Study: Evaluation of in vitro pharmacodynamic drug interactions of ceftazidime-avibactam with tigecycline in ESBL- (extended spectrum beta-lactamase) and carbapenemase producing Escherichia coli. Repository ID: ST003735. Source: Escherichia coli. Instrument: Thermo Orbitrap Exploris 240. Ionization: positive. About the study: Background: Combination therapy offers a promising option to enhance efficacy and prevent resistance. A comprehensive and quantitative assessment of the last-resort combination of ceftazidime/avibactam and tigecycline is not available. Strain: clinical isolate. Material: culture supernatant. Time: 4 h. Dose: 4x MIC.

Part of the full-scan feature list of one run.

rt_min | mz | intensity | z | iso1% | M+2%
0.03 | 104.0705 | 1.2e6 | - | - | -
0.04 | 130.0497 | 1.1e6 | - | - | -
0.04 | 122.0999 | 3.5e4 | - | - | -
0.06 | 60.0443 | 7.2e5 | - | - | -
0.06 | 74.0599 | 6.8e5 | - | - | -
0.06 | 132.0983 | 4.5e4 | - | - | -
0.07 | 100.0756 | 6.0e5 | - | - | -
0.07 | 665.4586 | 3.0e4 | - | - | -
0.09 | 84.0442 | 2.2e5 | - | - | -
0.10 | 143.0895 | 3.3e4 | - | - | -
0.13 | 222.1235 | 3.1e4 | - | - | -
0.15 | 130.0861 | 6.9e5 | - | - | -
0.15 | 148.0773 | 5.7e4 | - | - | -
0.17 | 292.1370 | 3.5e4 | - | - | -
0.18 | 98.0599 | 2.1e5 | - | - | -
0.18 | 166.0905 | 3.1e4 | - | - | -
0.18 | 101.0708 | 3.0e4 | - | - | -
0.18 | 106.0683 | 2.8e4 | - | - | -
0.20 | 74.0599 | 6.2e5 | - | - | -
0.20 | 304.1763 | 2.9e4 | - | - | -
0.21 | 104.0705 | 1.2e6 | - | - | -
0.21 | 319.2012 | 3.1e4 | - | - | -
0.21 | 180.1130 | 3.1e4 | - | - | -
0.21 | 317.1492 | 3.0e4 | - | - | -
0.21 | 125.1071 | 2.9e4 | - | - | -
0.23 | 221.0952 | 4.0e4 | - | - | -
0.23 | 285.2169 | 3.7e4 | - | - | -
0.23 | 539.5409 | 3.7e4 | - | - | -
0.24 | 74.0599 | 6.8e5 | - | - | -
0.24 | 106.0497 | 2.5e5 | - | - | -
0.24 | 116.0732 | 1.7e5 | - | - | -
0.24 | 132.1050 | 5.2e4 | - | - | -
0.24 | 273.1267 | 3.1e4 | - | - | -
0.26 | 102.0549 | 5.4e5 | - | - | -
0.26 | 99.0916 | 3.5e4 | - | - | -
0.27 | 131.1177 | 5.5e5 | - | - | -
0.27 | 82.0650 | 3.9e4 | - | - | -
0.29 | 84.0442 | 2.5e5 | - | - | -
0.29 | 98.0599 | 2.0e5 | - | - | -
0.29 | 200.1643 | 4.3e4 | - | - | -
0.29 | 203.1024 | 3.1e4 | - | - | -
0.30 | 100.0756 | 6.1e5 | - | - | -
0.30 | 84.0806 | 3.1e5 | 1 | 10 | -
0.30 | 490.8161 | 3.4e4 | - | - | -
0.30 | 195.1490 | 3.1e4 | - | - | -
0.32 | 133.0980 | 3.3e4 | - | - | -
0.32 | 123.0873 | 2.9e4 | - | - | -
0.33 | 60.0443 | 8.0e5 | - | - | -
0.33 | 122.0632 | 3.9e4 | - | - | -
0.33 | 154.0974 | 3.1e4 | - | - | -
0.33 | 345.2572 | 3.0e4 | - | - | -
0.35 | 148.0774 | 7.1e4 | - | - | -
0.35 | 218.1497 | 3.3e4 | - | - | -
0.36 | 106.0497 | 2.8e5 | - | - | -
0.36 | 186.1235 | 3.1e4 | - | - | -
0.36 | 171.1378 | 3.0e4 | - | - | -
0.38 | 122.0844 | 8.0e4 | - | - | -
0.38 | 168.0909 | 3.3e4 | - | - | -
0.38 | 259.2014 | 2.9e4 | - | - | -
0.41 | 60.0443 | 7.7e5 | - | - | -
0.41 | 288.1914 | 3.0e4 | - | - | -
0.43 | 74.0599 | 6.8e5 | - | - | -
0.44 | 129.0738 | 4.5e4 | - | - | -
0.44 | 220.1331 | 4.0e4 | - | - | -
0.44 | 153.1385 | 3.3e4 | - | - | -
0.44 | 279.1332 | 3.2e4 | - | - | -
0.44 | 66.0337 | 3.1e4 | - | - | -
0.44 | 240.1704 | 2.9e4 | - | - | -
0.44 | 134.0708 | 2.9e4 | - | - | -
0.46 | 69.0446 | 4.4e4 | - | - | -
0.46 | 292.1370 | 2.9e4 | - | - | -
0.47 | 84.0442 | 2.4e5 | - | - | -
0.47 | 132.0985 | 4.5e4 | - | - | -
0.47 | 150.0612 | 4.0e4 | - | - | -
0.47 | 173.0741 | 3.6e4 | - | - | -
0.47 | 234.1527 | 3.3e4 | - | - | -
0.47 | 313.1755 | 2.9e4 | - | - | -
0.47 | 283.1649 | 2.8e4 | - | - | -
0.49 | 175.0864 | 2.9e4 | - | - | -
0.50 | 610.6236 | 4.2e4 | - | - | -
0.50 | 614.4831 | 3.9e4 | - | - | -
0.50 | 116.0898 | 3.0e4 | - | - | -
0.52 | 76.0391 | 4.9e5 | - | - | -
0.52 | 408.3681 | 3.6e4 | - | - | -
0.52 | 238.1548 | 3.2e4 | - | - | -
0.52 | 258.1447 | 3.1e4 | - | - | -
0.53 | 131.1177 | 5.7e5 | - | - | -
0.53 | 230.1505 | 4.0e4 | - | - | -
0.53 | 166.0814 | 3.8e4 | - | - | -
0.53 | 216.1340 | 3.2e4 | - | - | -
0.55 | 263.1423 | 6.0e4 | - | - | -
0.55 | 132.0983 | 5.1e4 | - | - | -
0.55 | 292.1653 | 4.5e4 | - | - | -
0.57 | 304.1765 | 3.2e4 | - | - | -
0.58 | 87.0996 | 2.2e5 | - | - | -
0.58 | 582.5923 | 5.6e4 | - | - | -
0.60 | 106.0497 | 2.2e5 | - | - | -
0.60 | 98.0599 | 2.1e5 | - | - | -
0.60 | 253.1545 | 3.6e4 | - | - | -
0.60 | 319.2839 | 3.4e4 | - | - | -
0.60 | 110.0568 | 3.2e4 | - | - | -
0.61 | 496.4204 | 4.9e4 | - | - | -
0.61 | 394.3525 | 4.2e4 | - | - | -
0.61 | 81.0446 | 3.5e4 | - | - | -
0.64 | 100.0756 | 6.1e5 | - | - | -
0.64 | 148.0773 | 6.4e4 | - | - | -
0.64 | 614.4829 | 4.1e4 | - | - | -
0.66 | 60.0443 | 8.2e5 | - | - | -
0.66 | 106.0497 | 2.3e5 | - | - | -
0.66 | 122.0789 | 2.0e5 | - | - | -
0.67 | 143.0894 | 2.9e4 | - | - | -
0.69 | 104.0705 | 1.2e6 | - | - | -
0.69 | 685.4338 | 5.2e4 | - | - | -
0.69 | 153.0657 | 3.2e4 | - | - | -
0.69 | 212.1109 | 3.1e4 | - | - | -
0.70 | 131.1177 | 5.6e5 | - | - | -
0.70 | 663.4526 | 4.9e5 | 1 | 48 | 10
0.70 | 708.5104 | 2.8e5 | 1 | 43 | -
0.70 | 778.5155 | 1.3e5 | - | - | -
0.70 | 680.4791 | 1.3e5 | 1 | 44 | -
0.70 | 628.1936 | 9.7e4 | - | - | -
0.70 | 707.4896 | 8.7e4 | 1 | 41 | -
0.70 | 371.1008 | 7.6e4 | - | - | -
0.70 | 554.1750 | 5.1e4 | - | - | -
0.70 | 684.2017 | 4.9e4 | - | - | -
0.70 | 166.0907 | 3.8e4 | - | - | -
0.70 | 116.0770 | 3.7e4 | - | - | -
0.72 | 74.0599 | 6.8e5 | - | - | -
0.72 | 647.4580 | 8.0e4 | - | - | -
0.72 | 701.4080 | 4.2e4 | - | - | -
0.72 | 341.2068 | 3.8e4 | - | - | -
0.72 | 292.1369 | 3.5e4 | - | - | -
0.72 | 380.3370 | 3.1e4 | - | - | -
0.73 | 333.2996 | 7.7e4 | - | - | -
0.73 | 350.3261 | 4.8e4 | - | - | -
0.73 | 186.1235 | 2.9e4 | - | - | -
0.75 | 512.4150 | 5.0e4 | - | - | -
0.75 | 196.1078 | 4.2e4 | - | - | -
0.75 | 282.1446 | 3.4e4 | - | - | -
0.75 | 279.0930 | 3.2e4 | - | - | -
0.77 | 296.2581 | 9.8e4 | - | - | -
0.77 | 415.2112 | 8.6e4 | - | - | -
0.77 | 280.2632 | 5.2e4 | - | - | -
0.77 | 460.2693 | 4.8e4 | - | - | -
0.77 | 387.1929 | 4.7e4 | - | - | -
0.77 | 145.1051 | 3.8e4 | - | - | -
0.77 | 247.1651 | 3.4e4 | - | - | -
0.77 | 286.1758 | 2.9e4 | - | - | -
0.78 | 171.1378 | 8.2e4 | - | - | -
0.78 | 288.1915 | 3.1e4 | - | - | -
0.80 | 74.0599 | 6.6e5 | - | - | -
0.80 | 116.0678 | 1.8e5 | - | - | -
0.80 | 154.0973 | 3.6e4 | - | - | -
0.81 | 106.0497 | 2.4e5 | - | - | -
0.81 | 610.6238 | 4.2e4 | - | - | -
0.83 | 275.1058 | 3.4e4 | - | - | -
0.83 | 292.1651 | 3.2e4 | - | - | -
0.84 | 60.0443 | 8.9e5 | - | - | -
0.84 | 227.1753 | 1.2e5 | - | - | -
0.84 | 94.0650 | 4.2e4 | - | - | -
0.84 | 133.0985 | 4.0e4 | - | - | -
0.84 | 253.1181 | 3.6e4 | - | - | -
0.84 | 212.1109 | 3.4e4 | - | - | -
0.84 | 230.1505 | 3.3e4 | - | - | -
0.84 | 195.1490 | 2.9e4 | - | - | -
0.86 | 251.1851 | 9.0e4 | - | - | -
0.86 | 121.0646 | 7.9e4 | - | - | -
0.86 | 370.2698 | 5.7e4 | - | - | -
0.86 | 180.1017 | 4.1e4 | - | - | -
0.86 | 160.0967 | 4.1e4 | - | - | -
0.87 | 76.0392 | 4.6e5 | - | - | -
0.87 | 213.1596 | 3.2e5 | - | - | -
0.87 | 340.2226 | 1.1e5 | - | - | -
0.87 | 261.1594 | 7.8e4 | - | - | -
0.87 | 665.4593 | 4.5e4 | - | - | -
0.87 | 89.0418 | 3.4e4 | - | - | -
0.87 | 600.4670 | 3.0e4 | - | - | -
0.87 | 207.1125 | 3.0e4 | - | - | -
0.89 | 148.0774 | 7.0e4 | - | - | -
0.89 | 85.0840 | 3.9e4 | - | - | -
0.89 | 170.0962 | 3.8e4 | - | - | -
0.89 | 168.1017 | 3.8e4 | - | - | -
0.89 | 126.1007 | 3.4e4 | - | - | -
0.89 | 153.0657 | 3.0e4 | - | - | -
0.90 | 245.1282 | 1.2e6 | 1 | 16 | -
0.90 | 247.1439 | 7.4e4 | - | - | -
0.90 | 179.1177 | 4.6e4 | - | - | -
0.90 | 182.1173 | 4.0e4 | - | - | -
0.90 | 190.0861 | 3.0e4 | - | - | -
0.92 | 279.1313 | 4.2e4 | - | - | -
0.92 | 267.1338 | 3.5e4 | - | - | -
0.92 | 134.0708 | 3.1e4 | - | - | -
0.94 | 74.0599 | 6.8e5 | - | - | -
0.94 | 181.0970 | 3.9e5 | - | - | -
0.94 | 229.1003 | 3.5e5 | 1 | 10 | -
0.94 | 84.0442 | 2.3e5 | - | - | -
0.94 | 241.1181 | 4.2e4 | - | - | -
0.94 | 258.1448 | 4.0e4 | - | - | -
0.94 | 135.0274 | 3.8e4 | - | - | -
0.94 | 301.2117 | 3.1e4 | - | - | -
